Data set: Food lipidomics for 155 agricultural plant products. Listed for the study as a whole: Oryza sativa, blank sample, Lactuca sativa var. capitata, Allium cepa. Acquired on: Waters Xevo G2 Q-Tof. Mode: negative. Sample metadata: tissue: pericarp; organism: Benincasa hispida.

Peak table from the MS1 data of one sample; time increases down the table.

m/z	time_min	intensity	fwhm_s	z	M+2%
144.882	0.34	3.8e2	6	-	-
123.058	0.35	2.1e2	3	-	-
480.250	0.35	1.7e2	1	-	-
134.868	0.35	3.2e2	1	-	-
133.042	0.35	1.9e2	7	-	-
315.881	0.35	3.0e2	3	-	-
187.862	0.36	5.0e2	2	-	-
111.012	0.36	3.1e2	1	-	-
142.880	0.36	2.4e2	5	-	-
142.886	0.36	2.1e2	4	-	-
320.717	0.37	3.6e2	3	-	-
107.025	0.37	2.7e2	1	-	-
100.934	0.37	4.2e2	2	-	-
673.283	0.37	4.0e2	4	-	-
210.947	0.37	3.3e2	1	-	-
327.215	0.37	2.1e2	2	-	-
195.813	0.38	5.0e2	2	-	-
197.812	0.38	4.9e2	2	-	-
255.821	0.38	4.4e2	2	-	-
146.966	0.38	2.3e2	3	-	-
317.887	0.38	2.0e2	2	-	-
227.126	0.38	1.7e2	2	-	-
221.844	0.39	5.4e2	3	-	-
189.860	0.39	3.2e2	2	-	-
168.886	0.39	2.7e2	2	-	-
132.869	0.40	5.2e2	2	-	-
136.866	0.40	3.8e2	3	-	-
182.921	0.41	6.4e2	2	-	-
178.980	0.41	4.4e2	3	-	-
144.879	0.41	2.2e2	1	-	-
142.881	0.41	2.2e2	2	-	-
146.941	0.41	4.7e2	2	-	-
123.905	0.42	1.7e2	2	-	-
313.970	0.42	2.2e2	2	-	-
203.942	0.42	2.1e2	2	-	-
214.884	0.43	3.4e2	4	-	-
210.951	0.44	5.0e2	5	-	-
141.868	0.44	2.6e2	7	-	-
168.889	0.44	3.9e2	3	-	-
221.848	0.44	3.3e2	1	-	-
